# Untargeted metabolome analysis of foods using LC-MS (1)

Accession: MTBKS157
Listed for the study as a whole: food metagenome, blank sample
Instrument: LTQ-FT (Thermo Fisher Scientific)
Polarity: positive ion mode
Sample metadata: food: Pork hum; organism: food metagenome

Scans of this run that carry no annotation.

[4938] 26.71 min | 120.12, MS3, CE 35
103.12 999

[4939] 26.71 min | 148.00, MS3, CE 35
101.87 83
129.94 999

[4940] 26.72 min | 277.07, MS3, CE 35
102.98 381
120.08 999
166.09 132
168.26 132
246.97 188
248.99 809
259.94 505

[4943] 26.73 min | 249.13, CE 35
103.95 48
149.91 999
172.85 105
201.11 71
203.07 122
230.95 219

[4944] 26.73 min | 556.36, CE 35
166.05 68
289.16 59
344.31 106
368.12 118
379.60 90
390.40 117
391.11 999
399.08 66
410.57 114
427.57 68
443.54 76
458.32 226
467.44 173
481.58 172
490.35 80
490.98 135
495.80 148
497.60 103
503.32 78
520.21 243
521.28 97
534.74 81
537.09 327
537.99 195
539.40 197
544.67 155
547.09 165
548.74 147

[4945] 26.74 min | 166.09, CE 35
120.00 136
120.97 999
149.99 123

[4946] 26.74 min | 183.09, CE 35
128.88 89
141.88 54
146.91 417
164.99 999

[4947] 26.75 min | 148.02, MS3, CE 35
101.87 306
129.97 999

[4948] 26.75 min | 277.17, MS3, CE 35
119.92 927
147.93 115
216.27 87
249.19 999
260.19 921

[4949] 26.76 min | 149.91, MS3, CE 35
103.96 305
132.89 999

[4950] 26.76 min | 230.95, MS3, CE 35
111.04 89
203.07 999

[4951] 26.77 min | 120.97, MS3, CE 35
92.06 134
94.04 999
103.94 180

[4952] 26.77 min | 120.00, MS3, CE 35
120.15 999

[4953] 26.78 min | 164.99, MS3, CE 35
100.83 47
128.91 165
146.90 999

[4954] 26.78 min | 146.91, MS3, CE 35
68.89 999
83.00 55
103.24 52
110.78 98
120.40 95
128.98 266

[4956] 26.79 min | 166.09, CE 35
119.96 999
148.91 112

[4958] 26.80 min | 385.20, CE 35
220.14 282
268.75 116
277.64 93
305.37 46
329.08 67
349.07 160
351.73 999
359.67 45
366.97 175
372.77 204
375.74 126

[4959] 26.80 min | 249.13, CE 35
149.92 999
172.93 75
201.16 70
203.07 166
230.99 191

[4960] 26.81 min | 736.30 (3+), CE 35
631.24 77
676.39 63
701.43 86
724.67 196
780.50 84
789.09 999
844.39 75
845.37 51
853.17 250
909.02 51
917.67 288
973.14 70
982.03 422
982.64 160
1816.34 111
1855.35 724
1907.13 89
1932.67 212
1934.54 59
1945.62 287
1958.18 75
1963.46 201
1966.53 71
1967.75 88
1969.76 347
1970.47 98
1987.37 323
1999.78 256

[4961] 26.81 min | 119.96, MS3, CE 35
50.71 302
78.70 431
82.85 363
91.03 453
92.89 999
103.04 568

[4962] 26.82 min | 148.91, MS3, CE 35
130.90 999

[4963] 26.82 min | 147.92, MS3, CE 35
101.96 130
129.98 999

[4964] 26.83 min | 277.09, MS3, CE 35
119.92 825
148.02 105
230.89 157
233.21 40
249.16 999
260.20 901

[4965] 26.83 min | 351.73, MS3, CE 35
156.29 57
212.10 131
268.82 333
269.70 226
270.83 104
277.75 999
283.14 79
300.44 54
336.47 86
346.75 231

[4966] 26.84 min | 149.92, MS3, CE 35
103.94 339
132.99 999

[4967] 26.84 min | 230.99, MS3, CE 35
88.34 263
155.33 619
183.30 173
203.13 999

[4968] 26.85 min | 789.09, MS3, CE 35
411.61 155
518.58 64
621.35 127
655.84 178
672.40 239
676.64 158
681.61 81
688.01 179
696.38 203
702.09 98
713.64 507
716.14 84
718.97 97
722.52 209
725.08 189
728.42 66
731.85 238
736.91 430
745.56 97
752.10 74
758.41 176
762.98 118
765.21 193
766.88 122
771.31 833
772.10 386
780.24 999
781.05 225

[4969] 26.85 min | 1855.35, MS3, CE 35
969.69 83
1737.78 62
1778.83 51
1784.55 55
1789.33 999
1801.28 55
1808.96 135
1813.00 254
1818.44 43
1834.27 75
1838.94 64
1844.22 41
1851.59 349
1855.34 273

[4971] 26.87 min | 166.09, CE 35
120.01 999
148.90 99

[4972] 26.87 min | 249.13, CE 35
103.90 69
149.98 999
172.93 108
201.10 79
203.06 189
230.95 199

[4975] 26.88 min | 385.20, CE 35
166.02 44
202.04 46
220.11 326
247.88 67
249.22 47
255.25 61
277.88 301
279.48 41
306.94 82
334.12 54
335.86 60
339.08 133
341.60 54
346.94 119
349.19 245
351.58 459
352.21 999
367.17 262
368.24 69
370.42 51
372.76 687
373.59 43

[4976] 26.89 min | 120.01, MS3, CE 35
93.00 999
102.96 638

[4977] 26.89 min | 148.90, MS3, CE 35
62.92 144
106.97 77
130.92 999

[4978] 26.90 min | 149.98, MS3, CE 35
103.91 209
132.99 999

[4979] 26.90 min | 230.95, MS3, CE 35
93.98 534
118.42 59
120.71 73
203.06 999

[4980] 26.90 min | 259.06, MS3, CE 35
191.65 169
215.18 114
231.18 999

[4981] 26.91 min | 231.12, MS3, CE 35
160.12 368
213.14 999
214.10 708

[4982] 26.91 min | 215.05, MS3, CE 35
131.90 80
169.29 80
187.15 999

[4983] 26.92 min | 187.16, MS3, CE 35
86.00 214
100.99 895
125.96 165
142.04 489
143.04 999
169.09 118
170.31 43

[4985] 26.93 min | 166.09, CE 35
119.95 999
148.96 92

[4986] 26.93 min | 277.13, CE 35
110.01 158
156.08 115
192.05 89
210.11 54
215.02 121
231.08 971
235.18 42
259.08 999

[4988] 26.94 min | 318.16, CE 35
229.04 999
300.17 79

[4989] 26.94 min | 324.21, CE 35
268.13 999

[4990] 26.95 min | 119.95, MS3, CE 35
79.06 80
93.01 999
102.89 839

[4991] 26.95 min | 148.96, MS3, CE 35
130.74 999

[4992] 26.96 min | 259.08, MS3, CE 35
191.98 183
215.18 478
231.12 999

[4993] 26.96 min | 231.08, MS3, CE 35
148.95 44
160.13 497
186.12 51
213.08 999
214.14 657

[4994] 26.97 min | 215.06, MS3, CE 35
131.95 136
169.02 121
172.08 95
187.13 999

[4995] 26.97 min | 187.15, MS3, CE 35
72.88 47
85.93 72
86.92 45
100.96 984
119.20 87
124.15 69
125.98 92
142.04 230
143.00 999
169.14 170

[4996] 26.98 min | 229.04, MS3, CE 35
201.02 999

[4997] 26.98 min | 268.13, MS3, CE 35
212.10 999
252.23 71
